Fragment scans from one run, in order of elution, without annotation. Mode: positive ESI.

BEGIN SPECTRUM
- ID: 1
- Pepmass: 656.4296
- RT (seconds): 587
       m/z  Abundance
   117.087        969
   319.160        660
   331.199        576
   380.234        536
   389.241        974
   403.235        685
   409.253        839
   432.255        961
   438.277        650
   447.278        827
   461.275        685
   634.074        819
   634.408        999
   654.076        782
END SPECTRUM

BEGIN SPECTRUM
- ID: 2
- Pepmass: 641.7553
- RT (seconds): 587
       m/z  Abundance
   117.086        818
   233.165        574
   333.181        734
   352.208        516
   380.233        485
   389.239        962
   391.221        710
   410.244        627
   439.267        687
   439.766        544
   447.279        999
   468.283        659
   497.300        534
   505.320        536
END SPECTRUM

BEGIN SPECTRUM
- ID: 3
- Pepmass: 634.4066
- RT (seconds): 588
       m/z  Abundance
   108.082         24
   117.087         25
   330.188         21
   371.229         14
   389.237         24
   409.250         12
   431.267         18
   447.276         17
   563.360         12
   631.387         15
   631.640         24
   631.889         18
   632.396         15
   634.405        999
END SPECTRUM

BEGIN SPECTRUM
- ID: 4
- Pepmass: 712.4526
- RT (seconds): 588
       m/z  Abundance
   115.072         12
   117.088         17
   133.084         22
   447.271         19
   461.276         13
   491.294         13
   658.077         12
   663.409         16
   663.750         22
   664.094         17
   709.953         21
   710.200         18
   710.457         21
   712.452        999
END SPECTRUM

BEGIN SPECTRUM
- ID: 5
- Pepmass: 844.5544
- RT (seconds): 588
       m/z  Abundance
   117.089         18
   186.117         17
   447.277         18
   505.319         14
   563.357         17
   679.436         19
   737.476         13
   790.160         32
   790.496         49
   790.833         32
   791.164         13
   795.514         20
   841.891         12
   844.554        999
END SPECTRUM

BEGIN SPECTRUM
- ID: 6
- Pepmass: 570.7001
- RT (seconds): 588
       m/z  Abundance
   117.087         17
   175.125         16
   313.194         19
   331.201         16
   380.242         18
   389.234         28
   447.277         49
   448.287         15
   496.817         16
   505.311         37
   506.326         17
   525.334         16
   563.367         13
   570.698        999
END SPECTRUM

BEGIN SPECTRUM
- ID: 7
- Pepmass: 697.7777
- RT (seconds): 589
       m/z  Abundance
   347.196         17
   374.214         14
   391.218         15
   395.237         16
   405.234         16
   419.243         17
   447.279         14
   463.270         13
   477.284         13
   497.807         13
   649.411         13
   679.429         20
   695.421         15
   697.777        999
END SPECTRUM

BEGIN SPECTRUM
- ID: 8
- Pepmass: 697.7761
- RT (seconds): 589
       m/z  Abundance
   115.071         18
   133.079         13
   175.126         24
   387.222         17
   405.232         19
   417.251         20
   439.263         14
   463.268         14
   468.281         17
   511.306         15
   533.320         14
   648.738         18
   695.426         17
   697.777        999
END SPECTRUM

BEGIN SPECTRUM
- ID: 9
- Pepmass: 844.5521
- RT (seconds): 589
       m/z  Abundance
   117.087         17
   233.165         16
   389.235         20
   447.275         17
   505.316         21
   563.359         22
   679.433         15
   790.160         33
   790.494         37
   790.834         20
   791.169         12
   795.517         15
   842.213         15
   844.554        999
END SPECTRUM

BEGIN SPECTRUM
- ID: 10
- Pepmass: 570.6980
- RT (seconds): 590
       m/z  Abundance
   117.088         16
   215.120         14
   264.179         13
   380.225         15
   389.237         16
   433.257         13
   438.779         12
   447.280         38
   496.297         20
   505.321         13
   506.322         18
   563.357         42
   565.393         13
   570.698        999
END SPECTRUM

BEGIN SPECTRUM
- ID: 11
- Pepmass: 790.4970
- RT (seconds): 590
       m/z  Abundance
   360.199         26
   380.226         20
   461.282         33
   491.295         22
   541.322         21
   697.434         26
   712.807         21
   736.119         21
   741.456         23
   741.800         20
   742.126         20
   743.771         21
   788.933         22
   790.497        999
END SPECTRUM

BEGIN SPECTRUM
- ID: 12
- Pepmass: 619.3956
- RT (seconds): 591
       m/z  Abundance
   117.087         19
   175.127         17
   389.239         23
   413.964         20
   419.247         18
   447.279         24
   455.976         21
   475.980         33
   477.290         16
   477.974         39
   505.317         18
   539.989        108
   558.000         47
   619.395        999
END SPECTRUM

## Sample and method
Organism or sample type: Mus musculus
MS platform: maXis
Study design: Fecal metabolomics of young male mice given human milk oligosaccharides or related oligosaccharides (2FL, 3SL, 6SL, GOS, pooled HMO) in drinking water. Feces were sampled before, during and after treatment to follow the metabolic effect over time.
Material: feces
Treatment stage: Pre-treatment
Time: d1 before treatment
Treatment: 6SL in drinking water
Method: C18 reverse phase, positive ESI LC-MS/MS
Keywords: Metabolomics
